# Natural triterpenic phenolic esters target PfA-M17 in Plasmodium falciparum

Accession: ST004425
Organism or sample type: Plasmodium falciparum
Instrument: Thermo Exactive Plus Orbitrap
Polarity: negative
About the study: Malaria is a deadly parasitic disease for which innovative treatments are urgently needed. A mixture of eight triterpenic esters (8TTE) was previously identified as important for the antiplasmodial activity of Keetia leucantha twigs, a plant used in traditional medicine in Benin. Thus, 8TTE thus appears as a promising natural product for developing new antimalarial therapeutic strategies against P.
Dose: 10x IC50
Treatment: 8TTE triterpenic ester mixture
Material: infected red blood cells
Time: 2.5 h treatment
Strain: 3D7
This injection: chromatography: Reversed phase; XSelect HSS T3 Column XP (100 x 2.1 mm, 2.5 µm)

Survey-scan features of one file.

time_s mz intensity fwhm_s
904 347.169 1.6e6 5
904 319.175 7.4e5 5
904 406.243 6.6e5 8
905 371.026 3.8e5 6
906 225.112 2.0e6 6
906 188.092 1.4e6 2
906 258.206 9.8e5 10
907 170.081 1.7e6 2
908 188.092 3.2e6 5
909 156.945 3.3e6 19
909 191.091 2.7e6 31
909 191.019 2.6e6 14
909 217.070 2.6e6 2
909 304.551 7.0e5 5
909 610.110 5.1e5 6
910 287.196 4.8e5 9
911 217.070 3.5e6 4
911 189.076 8.6e5 6
911 128.107 5.3e5 6
912 202.107 1.1e6 7
912 256.227 8.2e5 13
912 142.087 6.9e5 9
912 159.065 2.8e6 4
912 274.165 2.3e6 5
912 142.123 1.1e6 13
912 129.055 5.6e5 6
915 171.066 1.3e6 3
915 402.009 5.0e5 5
915 579.024 4.2e5 5
915 284.222 3.0e6 7
915 302.232 8.0e5 8
915 657.938 5.1e5 5
916 187.096 4.3e6 6
916 328.248 2.7e6 10
916 169.086 5.7e5 6
917 137.024 3.9e6 4
917 171.065 1.6e6 4
917 300.216 9.2e5 7
917 465.980 8.5e5 5
917 172.097 1.4e6 11
918 274.165 3.1e6 18
918 154.123 3.4e6 3
918 203.091 4.9e5 16
919 137.060 4.2e5 9
921 303.191 2.1e6 12
921 290.159 1.0e6 7
921 300.180 6.9e5 14
921 182.117 6.5e5 9
921 266.115 6.2e5 8
921 226.144 3.1e6 4
921 230.138 5.6e5 10
921 200.128 5.1e5 19
922 286.164 1.4e6 14
922 375.248 3.9e5 7
922 345.238 1.1e6 16
922 162.981 6.7e5 5
922 442.015 5.6e5 6
923 390.248 1.6e6 7
923 286.932 9.2e5 7
924 166.974 4.1e6 5
924 185.081 3.0e6 6
924 306.191 2.3e6 11
924 420.258 8.4e5 13
924 748.916 8.4e5 4
924 432.258 4.5e5 6
925 402.993 1.2e6 6
925 658.922 7.3e5 6
925 246.176 4.6e5 9
925 491.331 5.1e5 6
926 168.102 4.4e5 10
927 158.118 2.6e6 11
927 400.942 5.4e5 5
928 229.143 6.4e5 16
929 208.133 7.4e5 6
929 186.112 1.7e6 6
929 141.091 9.1e5 10
929 184.097 4.8e5 5
929 283.238 4.1e5 13
929 314.196 3.8e5 20
930 289.164 2.0e6 12
930 246.940 9.2e5 4
930 258.170 4.9e5 8
930 252.489 4.6e5 3
932 426.020 2.2e6 6
932 527.967 1.5e6 7
933 480.980 2.9e6 5
934 703.930 5.0e5 7
934 357.274 5.0e5 16
936 411.394 6.6e5 10
936 288.144 4.5e5 8
937 489.991 1.3e6 6
937 386.253 4.1e5 6
940 404.263 2.0e6 8
940 533.415 4.3e5 11
940 298.237 2.8e6 9
941 545.415 5.6e5 7
942 415.352 2.5e6 16
943 391.308 8.7e5 15
943 355.331 6.3e5 14
944 329.243 5.3e5 15
944 256.227 2.3e6 7
944 300.253 1.1e6 21
944 401.337 7.1e5 25
944 258.133 3.8e5 7
948 332.206 4.8e5 11
948 368.183 4.2e5 9
949 343.259 5.0e5 15
950 272.222 1.3e6 7
957 286.165 5.0e5 8
957 270.206 2.1e6 10
957 356.206 6.7e5 7
957 296.185 5.4e5 10
958 300.216 1.1e6 10
960 268.227 1.3e6 7
960 399.321 7.8e5 11
960 254.211 1.3e6 7
968 273.181 9.4e5 8
971 397.305 2.2e6 8
972 319.211 1.4e6 6
972 432.258 8.7e5 6
974 388.269 4.3e5 13
975 456.295 5.9e5 7
976 261.133 1.9e6 7
977 290.196 4.4e5 16
978 296.185 1.6e6 7
978 448.290 5.0e5 9
978 390.248 4.2e5 9
979 270.170 4.7e5 8
979 533.415 8.8e5 8
980 476.368 2.1e6 9
980 418.279 4.1e5 6
981 282.146 1.7e6 11
981 387.285 7.7e5 13
981 350.217 4.0e5 11
982 385.269 1.1e6 6
982 443.311 4.2e5 7
983 315.227 3.8e5 13
983 287.196 2.3e6 10
984 515.404 5.3e5 11
984 395.290 8.4e5 12
984 285.217 3.8e5 16
986 299.232 4.0e5 18
986 268.227 2.6e6 7
986 314.196 1.5e6 8
986 270.242 1.4e6 8
986 345.238 9.6e5 21
989 264.243 7.6e5 12
989 296.222 4.1e5 8
990 258.170 2.8e6 7
990 420.258 1.3e6 7
990 274.165 1.5e6 9
991 259.165 1.1e6 12
992 358.314 6.7e5 15
992 393.287 4.8e5 16
994 357.311 3.1e6 16
994 447.306 4.7e5 7
994 472.300 4.1e5 7
995 459.306 2.6e6 7
995 570.446 7.9e5 6
995 440.311 4.5e5 7
995 266.175 5.6e5 9
996 634.317 6.8e5 8
997 279.206 4.3e5 8
998 270.170 4.8e5 9
998 413.336 4.6e5 13
1000 528.435 6.5e5 8
1000 658.571 3.8e5 8
1000 547.430 2.6e6 9
1000 343.258 1.5e6 12
1000 302.195 5.9e5 13
1000 289.164 5.7e5 16
1000 513.424 3.9e5 8
1001 545.414 6.6e5 6
1003 344.242 5.2e5 10
1006 258.133 5.9e5 7
1007 314.196 1.7e6 9
1007 559.393 6.6e5 9
1007 332.260 4.0e5 7
1010 533.414 3.8e5 9
1010 300.244 5.5e5 8
1011 600.493 5.0e5 7
1011 601.513 1.6e6 6
1012 359.253 1.7e6 11
1012 285.253 8.8e5 14
1012 345.274 4.3e5 21
1013 459.378 1.8e6 8
1013 544.430 5.3e5 7
1014 355.258 5.9e5 10
1014 445.362 3.9e5 9
1014 314.268 6.5e5 8
1015 355.295 5.7e5 11
1015 300.261 5.0e5 6
1016 351.263 5.9e5 10
1016 330.227 4.0e5 8
1018 529.419 2.3e6 7
1018 387.284 1.1e6 7
1019 316.211 1.6e6 11
1019 264.136 7.4e5 8
1019 457.326 4.1e5 6
1020 252.196 6.3e5 9
1021 499.409 3.1e6 8
1021 261.133 2.3e6 7
1021 429.367 2.3e6 17
1022 513.388 2.7e6 8
1023 443.347 1.0e6 10
1023 531.399 5.7e5 9
1024 445.697 6.4e5 6
1026 318.190 4.3e5 9
1027 284.187 1.5e6 21
1028 497.394 7.3e5 8
1029 300.217 4.5e5 17
1030 483.414 1.1e6 7
1030 332.260 9.0e5 16
1031 284.257 9.9e5 8
1031 302.159 6.6e5 8
1031 487.300 4.4e5 6
1031 344.242 4.1e5 9
1032 258.133 3.8e6 6
1032 256.154 1.2e6 20
1034 258.170 8.9e5 8
1034 397.305 3.5e6 11
1034 286.201 7.0e5 9
1035 337.285 4.3e5 12
1035 270.207 4.3e5 10
1036 344.262 3.8e5 15
1038 368.183 7.7e5 6
1038 395.290 4.0e5 18
1039 332.206 2.8e6 7
1039 250.180 6.0e5 8
1040 375.276 3.9e5 13
1041 278.175 2.1e6 8
1041 545.342 1.9e6 6
1041 338.196 1.1e6 7
1041 339.300 9.6e5 12
1041 271.238 6.2e5 12
1041 491.310 9.3e5 5
1041 425.300 4.9e5 7
1041 496.373 4.7e5 7
1042 399.321 2.7e6 12
1042 425.264 1.9e6 5
1042 552.436 1.5e6 6
1042 441.295 1.4e6 8
1042 459.305 9.8e5 8
1042 499.300 4.1e5 5
1042 529.010 4.1e5 6
1043 353.279 2.8e6 7
1044 439.279 5.3e5 8
1045 422.300 9.6e5 5
1045 427.315 4.7e5 6
1045 330.227 4.1e5 9
1046 296.185 1.1e6 8
1046 428.311 6.4e5 9
1046 457.290 4.8e5 7
1047 274.201 3.7e6 9
1047 282.170 4.8e5 7
1047 302.232 4.2e5 9
1048 260.149 1.5e6 6
1048 485.430 8.7e5 5
1048 356.206 5.1e5 8
1049 499.409 4.0e6 5
1049 316.211 2.5e6 9
1049 332.260 2.0e6 6
1049 429.367 1.0e6 6
1049 457.399 6.2e5 7
1049 480.415 5.8e5 5
1049 262.165 5.5e5 10
1049 331.263 4.4e5 6
1049 433.354 3.9e5 6
1049 266.211 7.5e5 6
1050 276.027 4.6e5 3
1052 314.196 2.1e6 9
1052 284.258 1.2e6 7
1052 282.242 1.3e6 6
1052 624.529 4.4e5 4
1053 566.451 7.2e5 12
1053 264.195 3.9e6 10
1053 284.185 2.7e6 7
1053 541.347 4.5e5 8
1053 502.176 3.8e5 3
1055 456.314 2.2e6 7
1055 475.276 1.9e6 5
1055 400.232 8.3e5 8
1055 483.305 7.5e5 7
1055 511.336 6.2e5 6
1055 485.321 4.0e5 8
1055 310.237 3.9e5 7
1055 527.404 4.3e6 6
1055 436.316 2.7e6 7
1055 288.161 2.7e6 5
1055 459.305 2.5e6 6
1055 385.269 2.4e6 8
1055 439.280 2.0e6 6
1055 441.332 1.9e6 7
1055 308.146 1.6e6 6
1055 332.168 1.5e6 7
1055 525.352 1.1e6 7
1055 424.089 1.0e6 7
1055 331.171 7.3e5 7
1055 372.901 6.8e5 141
1055 386.253 6.6e5 8
1055 262.120 6.1e5 6
1055 287.165 6.1e5 5
1055 302.159 6.0e5 8
1055 402.248 5.4e5 10
1055 454.326 5.4e5 9
1055 413.355 5.2e5 6
1055 540.363 4.8e5 8
1055 466.326 4.5e5 6
1056 473.321 3.5e6 10
1056 522.352 7.9e5 6
1056 452.311 7.8e5 6
1056 471.341 7.8e5 7
1056 543.399 7.7e5 6
1056 278.115 7.5e5 6
1056 456.342 5.4e5 8
1056 564.435 4.8e5 9
1056 559.357 4.6e5 9
1056 289.212 4.5e5 10
1056 523.336 4.4e5 8
1056 548.864 3.8e5 65
1057 467.310 4.2e5 10
1058 457.326 2.2e6 7
1058 425.300 3.9e5 11
1058 515.331 4.7e5 14
1059 423.285 7.9e5 6
1059 300.180 6.1e5 26
1059 471.305 3.5e6 9
1059 258.170 8.8e5 11
1059 510.389 7.2e5 19
1060 306.191 1.9e6 18
1060 545.415 5.8e5 5
1060 296.258 4.8e5 6
1061 300.217 9.7e5 8
1061 353.279 2.6e6 6
1061 507.341 2.6e6 6
1061 253.155 9.1e5 5
1061 358.258 6.9e5 6
1062 460.290 7.4e5 5
1062 469.362 5.4e5 8
1063 496.326 4.3e5 5
1063 626.435 3.8e5 5
1063 368.242 7.1e5 8
1063 262.180 5.2e5 8
1063 444.295 4.2e5 6
1064 332.170 1.8e6 6
1064 501.316 5.5e5 6
1064 339.300 5.0e5 11
1065 308.125 3.3e6 6
1065 264.159 1.1e6 7
1065 502.347 1.0e6 5
1065 432.258 9.7e5 7
1065 271.154 7.4e5 9
1065 324.180 6.3e5 7
1065 485.285 6.0e5 7
1065 446.238 4.8e5 6
1065 360.201 4.2e5 7
1065 458.358 4.1e5 6
1065 527.295 4.1e5 6
1066 515.295 9.7e5 5
1066 460.253 4.8e5 4
1068 270.206 1.4e6 9
1069 343.258 2.9e6 18
1069 282.206 1.5e6 7
1069 268.154 1.1e6 6
1069 385.305 1.8e6 12
1069 340.247 1.1e6 7
1069 356.243 1.1e6 6
1069 408.274 6.5e5 6
1069 374.253 3.9e5 7
1070 411.321 7.7e5 5
1070 360.237 1.5e6 6
1070 283.238 4.2e5 11
1070 453.368 3.9e5 6
1071 282.242 1.2e6 6
1071 427.352 6.9e5 5
1072 573.409 1.9e6 6
1072 320.206 5.4e5 9
1073 533.414 1.9e6 5
1073 284.186 1.5e6 5
1073 581.450 6.6e5 6
1073 369.274 3.8e5 9
1073 299.269 2.7e6 8
1073 353.279 1.7e6 7
1073 270.133 1.2e6 5
1073 547.430 9.9e5 5
1073 406.277 6.6e5 5
1073 384.237 6.4e5 5
1073 362.270 6.0e5 5
1073 545.414 5.5e5 6
1073 530.404 5.2e5 4
1073 600.529 5.0e5 4
1073 459.378 5.0e5 7
1073 558.445 4.2e5 9
1073 327.264 4.1e5 6
1074 529.419 1.7e6 13
1074 601.513 1.2e6 4
1074 301.211 9.7e5 8
1074 344.242 7.1e5 6
1075 557.414 2.6e6 5
1075 483.305 5.3e5 7
